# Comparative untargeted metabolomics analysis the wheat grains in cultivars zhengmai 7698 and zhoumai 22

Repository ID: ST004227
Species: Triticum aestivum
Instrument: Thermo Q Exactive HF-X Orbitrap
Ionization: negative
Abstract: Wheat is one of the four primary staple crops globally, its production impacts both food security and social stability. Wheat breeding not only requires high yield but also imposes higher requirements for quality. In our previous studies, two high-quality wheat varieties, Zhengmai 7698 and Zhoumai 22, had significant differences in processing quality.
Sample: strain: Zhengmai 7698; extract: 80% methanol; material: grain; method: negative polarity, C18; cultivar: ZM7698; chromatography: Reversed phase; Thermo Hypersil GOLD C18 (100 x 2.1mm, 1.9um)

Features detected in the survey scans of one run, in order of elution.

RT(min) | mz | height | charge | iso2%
8.77 | 441.253 | 8.1e6 | 1 | -
8.77 | 649.344 | 8.0e6 | 1 | 8
8.77 | 680.241 | 5.0e6 | 1 | -
8.77 | 769.557 | 3.5e6 | - | -
8.77 | 816.216 | 2.0e6 | 1 | -
8.77 | 339.215 | 1.9e6 | 1 | -
8.77 | 717.331 | 1.7e6 | 1 | -
8.77 | 399.348 | 1.6e6 | - | -
8.77 | 509.240 | 1.1e6 | - | -
8.78 | 603.339 | 8.2e6 | 1 | 8
8.78 | 299.259 | 6.5e6 | 1 | -
8.78 | 271.228 | 5.7e6 | 1 | -
8.78 | 367.247 | 2.2e6 | 1 | -
8.79 | 387.291 | 1.3e6 | 1 | -
8.79 | 408.276 | 1.3e6 | - | -
8.79 | 686.477 | 1.3e6 | - | -
8.80 | 1100.522 | 1.0e6 | - | -
8.81 | 297.243 | 7.2e6 | 1 | -
8.81 | 365.231 | 2.4e6 | 1 | -
8.81 | 490.294 | 2.4e6 | - | -
8.81 | 295.228 | 2.3e6 | 1 | -
8.82 | 485.279 | 4.1e6 | 1 | -
8.83 | 515.322 | 6.9e6 | 1 | 6
8.83 | 724.873 | 6.6e6 | - | -
8.83 | 390.286 | 3.7e6 | 1 | -
8.83 | 699.382 | 2.9e6 | 1 | -
8.83 | 964.549 | 2.5e6 | - | -
8.83 | 374.907 | 2.4e6 | - | -
8.83 | 653.376 | 2.1e6 | 1 | -
8.83 | 442.894 | 2.0e6 | - | -
8.83 | 629.316 | 1.8e6 | - | -
8.83 | 534.302 | 1.6e6 | 1 | -
8.83 | 646.857 | 1.1e6 | - | -
8.83 | 551.299 | 1.1e6 | - | -
8.84 | 317.951 | 3.5e6 | - | -
8.84 | 578.869 | 1.8e6 | - | -
8.84 | 253.093 | 1.6e6 | - | -
8.85 | 294.953 | 1.4e6 | - | -
8.86 | 306.077 | 1.6e6 | - | -
8.86 | 423.309 | 1.0e6 | - | -
8.87 | 158.978 | 3.7e6 | - | -
8.87 | 589.901 | 1.9e6 | 1 | -
8.87 | 510.881 | 1.9e6 | - | -
8.88 | 438.263 | 2.2e6 | 1 | -
8.88 | 526.315 | 1.8e6 | 1 | -
8.89 | 355.322 | 4.6e6 | 1 | -
8.89 | 792.861 | 3.7e6 | 1 | -
8.89 | 389.306 | 2.2e6 | 1 | -
8.89 | 928.836 | 1.2e6 | - | -
8.90 | 962.535 | 6.6e6 | 1 | -
8.90 | 1030.523 | 3.8e6 | 1 | -
8.90 | 1098.510 | 2.5e6 | 1 | -
8.90 | 635.417 | 2.4e6 | 1 | -
8.90 | 1166.498 | 1.7e6 | 1 | -
8.90 | 1302.472 | 1.0e6 | 1 | 48
8.91 | 896.561 | 5.8e6 | 1 | 13
8.91 | 663.277 | 3.6e6 | 1 | 22
8.91 | 478.295 | 2.6e6 | 1 | -
8.91 | 1234.483 | 1.4e6 | 1 | -
8.91 | 799.252 | 1.2e6 | - | -
8.91 | 655.422 | 1.2e6 | - | -
8.91 | 731.265 | 1.1e6 | - | -
8.91 | 573.331 | 1.0e6 | - | -
8.93 | 323.190 | 5.1e6 | 1 | -
8.94 | 313.275 | 3.8e6 | 1 | -
8.94 | 381.262 | 1.1e6 | - | -
8.94 | 606.303 | 1.1e6 | - | -
8.95 | 538.315 | 7.7e6 | 1 | -
8.96 | 836.281 | 4.6e6 | 1 | 13
8.96 | 904.269 | 3.2e6 | 1 | -
8.96 | 1345.893 | 2.7e6 | 1 | 54
8.96 | 972.255 | 2.5e6 | 1 | -
8.96 | 1040.242 | 1.8e6 | - | -
8.96 | 1108.230 | 1.5e6 | 1 | -
8.96 | 1151.649 | 1.1e6 | 1 | -
8.97 | 768.293 | 7.4e6 | 1 | 7
8.97 | 953.563 | 3.7e6 | 1 | -
8.97 | 1063.598 | 3.1e6 | 1 | -
8.97 | 952.190 | 2.6e6 | 1 | -
8.97 | 1083.663 | 2.4e6 | 1 | -
8.97 | 1131.586 | 2.3e6 | 1 | -
8.97 | 457.296 | 2.3e6 | 1 | -
8.97 | 554.301 | 2.3e6 | 1 | 33
8.97 | 1199.573 | 1.7e6 | 1 | -
8.97 | 505.257 | 1.4e6 | - | -
8.97 | 1267.560 | 1.4e6 | 1 | -
8.97 | 885.206 | 1.3e6 | - | -
8.97 | 560.231 | 1.3e6 | - | -
8.97 | 634.236 | 1.1e6 | - | -
8.98 | 1257.839 | 6.2e6 | 1 | 49
8.98 | 816.216 | 6.0e6 | 1 | 9
8.98 | 975.546 | 5.9e6 | 1 | 20
8.98 | 534.237 | 3.6e6 | 1 | 26
8.98 | 1043.533 | 2.5e6 | 1 | -
8.98 | 678.225 | 2.4e6 | 1 | -
8.98 | 393.172 | 2.0e6 | - | -
8.98 | 1325.825 | 2.0e6 | 1 | 42
8.98 | 1111.520 | 1.9e6 | 1 | -
8.98 | 606.237 | 1.9e6 | 1 | -
8.98 | 397.368 | 1.7e6 | - | -
8.98 | 674.223 | 1.6e6 | - | -
8.98 | 1413.879 | 1.3e6 | 1 | -
8.98 | 628.219 | 1.3e6 | - | -
8.98 | 196.037 | 1.2e6 | - | -
8.98 | 670.212 | 1.1e6 | - | -
8.99 | 651.411 | 6.9e6 | 1 | 11
8.99 | 433.236 | 6.6e6 | 1 | -
8.99 | 1020.177 | 1.6e6 | 1 | -
8.99 | 746.213 | 1.5e6 | - | -
8.99 | 602.224 | 1.2e6 | - | -
8.99 | 112.986 | 1.2e6 | - | -
9.00 | 121.028 | 6.9e6 | - | -
9.00 | 610.238 | 5.2e6 | 1 | -
9.00 | 884.203 | 4.1e6 | - | -
9.00 | 584.299 | 2.0e6 | 1 | -
9.00 | 300.991 | 1.1e6 | - | -
9.01 | 992.608 | 2.5e6 | 1 | -
9.01 | 476.079 | 1.9e6 | - | -
9.01 | 605.355 | 1.4e6 | - | -
9.02 | 253.093 | 6.1e6 | - | -
9.02 | 551.299 | 5.1e6 | 1 | 27
9.02 | 558.281 | 3.8e6 | 1 | -
9.02 | 312.291 | 1.4e6 | - | -
9.02 | 1342.888 | 1.4e6 | 1 | 70
9.03 | 257.212 | 6.2e6 | 1 | -
9.03 | 767.369 | 4.5e6 | 1 | -
9.03 | 397.135 | 3.5e6 | 1 | -
9.03 | 697.303 | 2.3e6 | 1 | -
9.03 | 415.145 | 1.6e6 | - | -
9.03 | 626.269 | 1.5e6 | - | -
9.03 | 325.200 | 1.2e6 | - | -
9.04 | 835.356 | 1.5e6 | 1 | -
9.04 | 301.238 | 1.0e6 | - | -
9.05 | 489.307 | 5.0e6 | 1 | -
9.05 | 369.276 | 3.5e6 | 1 | -
9.05 | 711.236 | 2.5e6 | 1 | -
9.05 | 413.210 | 2.0e6 | 1 | -
9.05 | 497.141 | 1.6e6 | - | -
9.05 | 565.128 | 1.4e6 | - | -
9.06 | 895.552 | 7.4e6 | - | -
9.06 | 643.248 | 3.2e6 | - | -
9.06 | 725.398 | 2.3e6 | 1 | -
9.06 | 860.847 | 2.2e6 | - | -
9.06 | 679.391 | 2.1e6 | 1 | -
9.06 | 429.154 | 1.7e6 | - | -
9.06 | 816.533 | 1.6e6 | - | -
9.06 | 647.272 | 1.5e6 | - | -
9.06 | 779.223 | 1.5e6 | - | -
9.06 | 380.280 | 1.5e6 | - | -
9.06 | 657.888 | 1.3e6 | 1 | -
9.06 | 443.301 | 1.3e6 | - | -
9.07 | 401.342 | 4.3e6 | 1 | -
9.07 | 557.273 | 1.2e6 | - | -
9.08 | 336.254 | 1.7e6 | - | -
9.09 | 325.275 | 2.4e6 | - | -
9.09 | 402.241 | 2.2e6 | 1 | -
9.11 | 625.344 | 1.9e6 | 1 | -
9.12 | 588.253 | 1.7e6 | - | -
9.12 | 656.241 | 1.2e6 | - | -
9.13 | 295.228 | 4.9e6 | 1 | -
9.13 | 579.338 | 2.1e6 | 1 | -
9.13 | 594.303 | 1.9e6 | - | -
9.13 | 362.941 | 1.8e6 | - | -
9.13 | 363.215 | 1.3e6 | - | -
9.14 | 466.294 | 7.4e6 | 1 | -
9.14 | 501.224 | 1.7e6 | - | -
9.14 | 784.510 | 1.1e6 | - | -
9.15 | 433.236 | 7.2e6 | 1 | -
9.15 | 339.215 | 5.4e6 | 1 | -
9.16 | 1244.204 | 1.3e6 | - | -
9.17 | 1481.866 | 1.2e6 | 1 | 61
9.17 | 564.264 | 2.7e6 | - | -
9.17 | 537.328 | 2.4e6 | 1 | -
9.17 | 790.561 | 1.4e6 | - | -
9.17 | 966.238 | 1.1e6 | - | -
9.18 | 634.324 | 6.7e6 | - | -
9.18 | 663.277 | 3.7e6 | - | -
9.18 | 459.296 | 3.4e6 | 1 | -
9.18 | 1356.615 | 3.2e6 | - | -
9.18 | 1413.879 | 2.9e6 | 1 | 62
9.18 | 469.257 | 2.8e6 | 1 | -
9.18 | 367.216 | 1.9e6 | 1 | -
9.18 | 415.226 | 1.3e6 | - | -
9.18 | 762.276 | 1.2e6 | - | -
9.18 | 1235.848 | 1.1e6 | - | -
9.18 | 459.252 | 1.0e6 | - | -
9.19 | 622.290 | 2.5e6 | 1 | 36
9.19 | 221.632 | 2.1e6 | - | -
9.19 | 1114.621 | 2.0e6 | 1 | -
9.19 | 141.086 | 1.3e6 | - | -
9.19 | 1023.642 | 1.3e6 | 1 | -
9.19 | 581.321 | 1.1e6 | - | -
9.20 | 505.258 | 5.7e6 | 1 | -
9.20 | 224.069 | 2.5e6 | - | -
9.20 | 630.309 | 2.0e6 | 1 | -
9.20 | 141.082 | 1.7e6 | - | -
9.20 | 120.407 | 1.6e6 | - | -
9.20 | 694.288 | 1.3e6 | - | -
9.21 | 564.570 | 3.6e6 | - | -
9.21 | 225.007 | 3.6e6 | - | -
